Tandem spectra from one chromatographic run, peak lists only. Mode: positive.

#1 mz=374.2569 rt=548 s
mz,intensity
374.257,100
337.206,26
149.011,14
131.000,10
319.189,9
338.208,6
263.233,5
112.992,4
206.122,4
135.117,4
320.189,4
261.186,3
123.113,3
337.264,3

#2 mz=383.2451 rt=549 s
mz,intensity
263.234,100
335.166,86
337.270,38
81.069,32
336.173,28
109.106,23
244.020,22
245.228,22
381.179,21
93.072,19
215.019,17
264.238,17
235.079,17
271.043,17

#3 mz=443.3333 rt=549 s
mz,intensity
443.330,100
377.261,10
334.159,4
337.205,4
201.159,3
441.373,3
221.190,3
397.233,3
339.200,3
409.185,3
426.315,3
285.137,3
378.261,3
359.294,3

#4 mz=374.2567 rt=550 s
mz,intensity
374.259,100
337.201,21
130.999,15
263.236,8
319.198,6
338.209,5
337.273,5
320.200,5
149.009,5
81.070,4
355.210,3
95.084,3
112.031,3
197.118,3

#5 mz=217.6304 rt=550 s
mz,intensity
197.117,100
206.125,77
131.002,47
149.008,18
112.995,13
107.092,9
167.020,9
147.111,7
97.097,7
121.097,6
137.132,6
164.150,6
215.128,6
97.061,6

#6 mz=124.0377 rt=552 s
mz,intensity
124.038,100
115.962,23
113.959,14
99.946,9

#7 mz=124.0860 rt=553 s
mz,intensity
124.085,100
78.030,5
108.955,3
115.956,3

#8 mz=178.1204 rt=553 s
mz,intensity
178.119,100
168.096,23
119.050,21
131.000,10
153.933,9
83.877,6
119.031,6
133.078,6
135.119,6
167.016,6
110.978,5
149.008,5
117.033,3

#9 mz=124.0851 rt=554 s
mz,intensity
124.087,100
102.961,9
111.997,6

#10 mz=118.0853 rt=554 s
mz,intensity
118.084,100
97.001,8
76.934,5

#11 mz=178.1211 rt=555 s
mz,intensity
178.120,100
119.053,22
135.923,18
157.014,9
140.996,8
137.924,7
159.967,7
159.946,6
112.911,6
168.105,6
171.947,6
160.042,6
100.953,5
174.942,4

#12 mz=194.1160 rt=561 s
mz,intensity
194.114,100
135.041,18
131.029,10
170.959,10
131.008,8
134.065,8
143.971,8
192.140,8
117.014,8
152.912,7
167.071,7
134.968,7
180.985,7
172.975,7

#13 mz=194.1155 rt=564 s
mz,intensity
194.114,100
135.042,26
165.112,12
152.932,12
172.978,11
175.094,9
177.014,8
133.971,7
167.142,7
107.045,4

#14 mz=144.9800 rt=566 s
mz,intensity
121.964,100
144.979,83
131.960,25
135.007,18
116.998,14
138.987,10
84.957,8
102.946,5

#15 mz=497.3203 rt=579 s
mz,intensity
155.008,100
494.366,41
495.367,24
229.047,22
322.348,17
98.983,14
177.110,14
479.321,12
284.176,11
153.167,10
202.878,10
257.226,10
283.172,10
278.892,9

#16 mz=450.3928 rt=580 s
mz,intensity
137.056,100
389.340,94
450.395,59
413.216,39
239.145,33
390.354,25
415.218,19
432.750,19
184.949,16
191.044,16
245.029,16
309.806,16
421.710,15
367.333,14

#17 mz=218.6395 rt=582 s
mz,intensity
207.131,100
131.002,49
149.010,45
217.101,33
167.016,17
81.074,16
121.098,13
217.060,13
119.000,12
154.936,12
125.096,10
193.006,10
117.958,10
153.001,10

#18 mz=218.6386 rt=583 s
mz,intensity
207.132,100
149.010,61
131.000,56
217.102,51
135.925,24
93.067,20
198.129,18
96.090,14
216.110,13
155.108,13
167.017,11
112.990,11
121.098,11
159.007,11

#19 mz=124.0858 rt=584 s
mz,intensity
124.085,100
116.970,9
115.960,6
84.045,5
115.942,4
84.947,3

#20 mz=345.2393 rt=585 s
mz,intensity
345.238,100
343.195,21
343.289,4
162.917,3
323.229,3
194.028,3
305.248,3
151.090,3
309.286,2
97.103,2
222.146,2
335.188,2
245.107,2
235.062,2

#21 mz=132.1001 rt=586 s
mz,intensity
86.096,100
132.098,75
111.021,17
121.021,9
106.017,8
118.967,5
115.961,5
116.958,5

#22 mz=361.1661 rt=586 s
mz,intensity
361.167,100
359.159,44
250.044,26
211.023,23
189.002,21
179.000,20
107.010,19
203.019,19
225.017,17
184.986,17
215.017,17
223.026,16
290.069,15
184.820,15

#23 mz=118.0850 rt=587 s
mz,intensity
118.086,100
94.944,9

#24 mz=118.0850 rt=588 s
mz,intensity
118.084,100
101.058,8
94.931,7
104.939,4

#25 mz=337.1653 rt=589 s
mz,intensity
337.166,100
185.007,16
189.004,15
140.983,13
203.015,10
169.013,9
183.023,9
229.037,8
335.171,8
225.037,7
156.987,7
166.998,6
239.054,6
191.004,6

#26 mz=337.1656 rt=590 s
mz,intensity
337.166,100
189.007,40
335.164,28
174.989,22
185.011,17
167.033,17
186.983,16
225.036,14
170.998,14
130.998,13
183.029,13
191.003,12
253.043,11
213.009,10

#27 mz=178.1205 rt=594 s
mz,intensity
178.120,100
137.922,11
119.050,9
153.936,8
171.947,8
116.009,6
167.980,6
137.079,3

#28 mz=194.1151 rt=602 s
mz,intensity
194.117,100
135.042,13
190.141,11
150.057,10
170.947,8
154.965,7
140.948,6
178.133,6
89.059,5
176.078,5

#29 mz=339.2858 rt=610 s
mz,intensity
339.284,100
325.278,9
282.311,9
226.045,8
115.076,7
258.927,7
139.989,7
152.976,7
331.210,7
283.318,5
320.739,5
279.233,5
123.115,5
175.136,5

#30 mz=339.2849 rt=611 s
mz,intensity
339.284,100
337.274,24
279.227,11
136.925,9
337.246,9
325.269,9
116.944,8
194.980,7
337.025,7
191.061,6
200.997,6
269.975,6
186.993,6
207.929,6

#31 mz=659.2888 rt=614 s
mz,intensity
659.287,100
583.252,3
641.322,3
520.512,3
159.092,3
656.464,3
159.063,3
546.055,3
393.001,2
599.690,2
656.513,2
436.193,2
512.425,2
141.089,2

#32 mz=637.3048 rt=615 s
mz,intensity
637.306,100
581.244,64
525.181,27
337.021,25
393.084,25
582.245,20
147.114,6
469.118,6
526.183,6
394.082,5
583.256,4
634.440,3
227.041,3
635.487,2

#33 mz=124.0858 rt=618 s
mz,intensity
124.085,100
83.063,4
115.960,4
113.959,4
80.050,4
81.070,3
97.074,3

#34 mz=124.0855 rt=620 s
mz,intensity
124.085,100
119.957,8
78.035,7
115.965,5
118.053,5
116.971,4

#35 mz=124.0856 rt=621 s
mz,intensity
124.085,100
81.068,6

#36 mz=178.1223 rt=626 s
mz,intensity
178.119,100
119.047,19
135.924,17
135.085,8
90.999,7
91.052,7
138.100,7
135.984,5

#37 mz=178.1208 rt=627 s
mz,intensity
178.120,100
91.053,25
135.923,16
150.110,12
117.934,11
119.030,7
134.066,5

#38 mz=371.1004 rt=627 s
mz,intensity
355.068,100
285.008,82
369.248,28
356.068,27
357.060,27
266.999,27
250.893,24
268.974,23
369.292,23
299.053,20
236.155,17
283.035,16
290.010,16
120.976,16

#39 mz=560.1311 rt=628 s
mz,intensity
560.134,100
374.096,20
358.071,14
378.281,9
224.063,7
286.011,7
225.054,6
302.058,6
301.050,6
359.081,6
223.059,5
375.100,5
245.166,5
372.102,5

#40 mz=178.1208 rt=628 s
mz,intensity
178.120,100
119.053,11
91.051,10
155.931,10
161.966,9
102.907,8
153.931,7
153.960,7
135.929,6
136.083,4

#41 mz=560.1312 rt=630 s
mz,intensity
560.131,100
209.026,39
371.109,27
167.089,20
224.062,20
378.287,19
225.054,18
379.302,18
228.039,17
404.086,17
463.226,17
298.857,17
481.123,17
97.053,16

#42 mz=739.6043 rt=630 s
mz,intensity
184.071,100
381.298,30
382.299,26
735.571,21
737.545,18
186.075,17
185.074,16
87.099,9
736.571,9
379.280,9
697.486,8
736.547,7
595.839,6
177.129,6

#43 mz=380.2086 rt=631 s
mz,intensity
357.196,100
339.180,81
189.000,30
185.009,27
337.163,25
176.987,24
340.185,22
193.051,22
174.991,21
217.034,21
153.020,19
184.992,19
187.004,16
163.004,16

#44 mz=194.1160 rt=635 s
mz,intensity
194.115,100
135.042,24
112.090,15
172.975,12
116.975,10
192.175,7
152.041,6
175.147,6
136.046,6

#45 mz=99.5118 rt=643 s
mz,intensity
97.008,100
91.010,38
97.967,26
98.008,26
88.003,22

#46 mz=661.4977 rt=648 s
mz,intensity
661.502,100
337.230,59
348.248,7
522.488,6
338.243,5
520.468,5
521.464,5
347.249,5
659.480,5
209.078,4
259.159,4
408.786,4
505.800,4
186.092,4

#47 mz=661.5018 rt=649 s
mz,intensity
661.503,100
337.233,69
338.237,24
347.248,16
312.285,8
348.258,5
659.452,5
247.956,5
521.470,5
520.475,5
521.696,4
524.515,4
353.179,4
280.261,4

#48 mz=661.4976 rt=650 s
mz,intensity
661.497,100
337.230,35
338.231,25
184.078,21
347.260,20
524.498,18
369.348,14
659.357,13
520.484,12
284.267,10
659.575,10
658.454,10
84.044,9
473.711,9

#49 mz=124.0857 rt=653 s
mz,intensity
124.085,100
115.966,5
88.022,2
120.886,1

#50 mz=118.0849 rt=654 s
mz,intensity
118.084,100
104.941,8
110.048,7
90.947,5

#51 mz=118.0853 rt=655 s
mz,intensity
118.085,100
104.941,9

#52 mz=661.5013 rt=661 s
mz,intensity
661.501,100
524.500,76
522.485,41
523.495,16
525.503,15
312.288,8
506.502,7
252.267,7
658.531,6
299.261,6
551.323,5
659.507,5
305.184,4
409.189,4

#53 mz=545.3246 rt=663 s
mz,intensity
545.324,100
543.371,11
543.294,10
331.149,6
478.334,5
524.784,5
211.087,5
509.236,5
275.025,5
162.901,5
542.246,5
203.019,4
542.336,4
425.326,4

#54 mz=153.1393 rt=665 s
mz,intensity
153.136,100
127.055,9
112.965,5

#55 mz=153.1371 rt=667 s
mz,intensity
153.136,100
134.016,13
124.083,7
133.932,5

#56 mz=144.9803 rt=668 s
mz,intensity
121.964,100
144.980,56
123.958,14
131.962,8
128.958,6

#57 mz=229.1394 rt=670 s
mz,intensity
229.142,100
189.983,16
145.949,10
213.140,9
148.083,8
186.098,7
186.969,7
210.220,6
186.949,6

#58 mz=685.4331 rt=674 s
mz,intensity
685.430,100
682.447,7
184.074,5
273.183,5
379.040,5
329.249,4
379.924,4
117.960,4
682.653,4
129.054,4
245.162,4
399.770,4
544.494,3
255.164,3

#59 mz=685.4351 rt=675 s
mz,intensity
685.436,100
368.325,7
621.410,6
184.070,5
353.301,5
597.958,5
619.199,5
544.419,4
615.202,4
294.107,4
400.277,4
257.206,4
88.076,4
682.479,4

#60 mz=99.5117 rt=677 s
mz,intensity
97.007,100
78.998,58
88.007,56
89.014,36
96.949,31
98.005,31
91.007,28

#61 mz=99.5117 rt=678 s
mz,intensity
88.003,100
97.009,26
79.000,21

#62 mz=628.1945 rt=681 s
mz,intensity
371.099,100
223.062,61
355.070,44
372.101,39
299.061,34
225.040,28
285.009,24
445.121,23
356.070,18
373.097,16
266.996,16
281.049,14
224.061,14
297.083,13

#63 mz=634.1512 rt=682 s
mz,intensity
634.150,100
374.099,24
223.060,12
372.100,9
373.094,9
301.062,8
494.496,8
224.061,7
358.071,7
357.071,7
359.069,7
225.041,5
226.054,5
286.001,5

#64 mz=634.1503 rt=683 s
mz,intensity
634.149,100
494.493,32
374.100,17
299.057,17
357.065,17
372.103,15
302.065,11
448.118,11
359.057,10
495.492,10
227.037,10
287.002,9
223.067,8
285.006,8

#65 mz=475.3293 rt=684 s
mz,intensity
258.183,100
259.185,21
215.128,13
473.345,9
187.098,9
258.146,9
242.160,8
445.318,7
202.120,6
475.329,6
472.380,6
446.286,6
166.022,6
182.877,5

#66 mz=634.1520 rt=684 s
mz,intensity
494.491,100
634.148,70
495.490,38
632.515,25
373.102,23
357.092,20
496.504,20
538.524,20
476.478,17
225.060,16
369.384,14
513.439,14
525.478,14
564.128,13

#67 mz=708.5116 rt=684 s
mz,intensity
708.508,100
663.453,75
607.392,61
184.072,59
495.263,47
664.457,42
551.329,35
439.200,28
383.134,23
496.279,20
706.596,19
608.390,18
609.389,17
706.559,15

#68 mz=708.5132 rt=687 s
mz,intensity
708.512,100
551.331,83
663.449,75
607.396,69
495.267,57
439.202,47
664.466,46
608.402,42
383.138,38
184.072,33
552.336,33
440.209,21
496.275,20
705.471,19

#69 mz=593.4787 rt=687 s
mz,intensity
593.477,100
590.466,15
334.243,15
352.249,11
591.473,10
309.131,9
572.476,8
135.119,7
317.018,7
573.473,7
321.230,7
483.059,7
143.915,6
336.231,6

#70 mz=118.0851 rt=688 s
mz,intensity
118.086,100
116.974,6
117.110,5
117.958,4

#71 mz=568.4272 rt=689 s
mz,intensity
568.426,100
476.367,25
548.539,16
566.552,15
264.268,14
145.098,12
338.261,11
119.085,10
199.143,10
157.100,10
185.129,10
173.132,10
175.149,10
183.113,8

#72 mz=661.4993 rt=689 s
mz,intensity
661.497,100
495.270,34
552.333,28
551.323,23
496.263,19
608.400,17
644.456,17
551.350,15
607.406,14
659.490,13
416.940,10
277.195,9
320.214,9
384.140,9

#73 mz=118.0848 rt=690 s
mz,intensity
118.086,100
104.939,7
94.011,7
76.915,5
94.943,4

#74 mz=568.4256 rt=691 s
mz,intensity
568.427,100
264.267,52
548.541,29
549.538,24
476.363,22
282.278,16
566.553,15
185.132,14
133.098,13
265.272,13
145.100,12
157.101,11
183.114,9
217.152,8

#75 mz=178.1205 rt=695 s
mz,intensity
178.119,100
119.049,31
154.940,13
155.974,9
91.056,7
137.085,7
94.899,5

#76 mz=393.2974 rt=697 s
mz,intensity
393.294,100
149.023,11
167.030,10
391.217,8
381.227,6
325.213,6
121.028,5
375.738,5
379.317,5
178.914,5
293.897,5
345.781,5
349.970,5
152.042,4

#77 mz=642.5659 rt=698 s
mz,intensity
642.564,100
299.254,74
640.539,28
597.510,26
598.509,26
640.444,25
640.918,24
177.085,22
411.250,20
366.126,18
520.220,18
188.149,17
224.062,17
438.794,17

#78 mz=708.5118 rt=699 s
mz,intensity
708.510,100
663.454,73
495.263,65
607.391,48
551.328,48
439.205,36
664.460,32
496.266,25
608.392,25
383.141,24
327.077,18
552.325,17
440.210,9
184.071,8

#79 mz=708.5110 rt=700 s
mz,intensity
708.510,100
495.266,70
607.393,68
663.450,61
439.202,50
551.322,40
383.140,31
496.268,26
608.397,25
552.330,24
664.453,23
327.076,14
543.518,13
665.456,13

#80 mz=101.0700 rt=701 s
mz,intensity
101.069,100
98.005,12
89.008,12
76.933,6

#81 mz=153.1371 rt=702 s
mz,intensity
153.136,100
126.068,14
135.921,9
110.065,7

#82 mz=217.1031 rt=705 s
mz,intensity
217.106,100
194.966,24
133.928,22
174.955,20
80.948,13
135.924,12
202.109,12
210.882,11
151.937,10
169.945,6
153.931,5
192.970,5

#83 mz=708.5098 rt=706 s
mz,intensity
708.512,100
663.455,78
495.266,67
607.387,64
439.201,47
551.324,43
664.454,30
496.273,26
608.395,23
327.075,18
383.138,16
552.328,15
440.207,12
307.103,9

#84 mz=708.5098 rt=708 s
mz,intensity
708.512,100
663.456,78
607.390,56
495.264,51
551.330,43
439.204,39
664.454,33
383.138,17
496.268,17
552.330,17
327.076,16
608.397,14
440.201,14
251.042,7

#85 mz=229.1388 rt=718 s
mz,intensity
229.139,100
186.977,19
133.061,15
212.128,14
80.944,13
145.949,12
119.976,12
189.974,11
211.065,10
167.014,9
114.975,6

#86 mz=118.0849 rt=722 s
mz,intensity
118.084,100
76.933,9
104.017,9

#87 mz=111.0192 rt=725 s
mz,intensity
97.008,100
106.014,68
88.005,41
89.003,30
98.006,19
109.018,19
100.010,16
93.003,15
78.998,11
101.009,7
92.123,5
98.873,4

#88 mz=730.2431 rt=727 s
mz,intensity
184.073,100
727.482,79
727.973,64
728.478,43
686.443,39
730.245,35
685.441,20
355.067,18
339.286,16
687.433,14
467.942,11
699.841,11
371.089,11
727.421,11

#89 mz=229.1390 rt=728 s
mz,intensity
229.138,100
184.889,17
163.964,16
199.009,13
136.068,8
185.205,7
189.114,6
204.992,6
159.002,5
212.118,5

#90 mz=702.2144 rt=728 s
mz,intensity
371.101,100
445.118,68
355.065,48
429.086,45
372.098,45
223.062,44
299.061,36
297.083,28
359.027,28
285.008,25
225.040,24
559.467,21
446.118,20
373.094,20

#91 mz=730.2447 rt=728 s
mz,intensity
727.480,100
727.978,98
730.239,91
184.072,87
728.473,43
685.438,20
609.410,16
687.436,15
386.783,14
395.341,12
587.540,12
355.053,11
490.075,11
686.417,11

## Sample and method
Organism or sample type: Mus musculus
Instrument: maXis
Treatment: normal chow diet
Antibiotics: none
Strain: C57Bl/6
Health: NASH,lean, adenomas
Genotype: wild type
Time: 11 months
Extract: ethanol-water (9:1)
Material: feces
Method: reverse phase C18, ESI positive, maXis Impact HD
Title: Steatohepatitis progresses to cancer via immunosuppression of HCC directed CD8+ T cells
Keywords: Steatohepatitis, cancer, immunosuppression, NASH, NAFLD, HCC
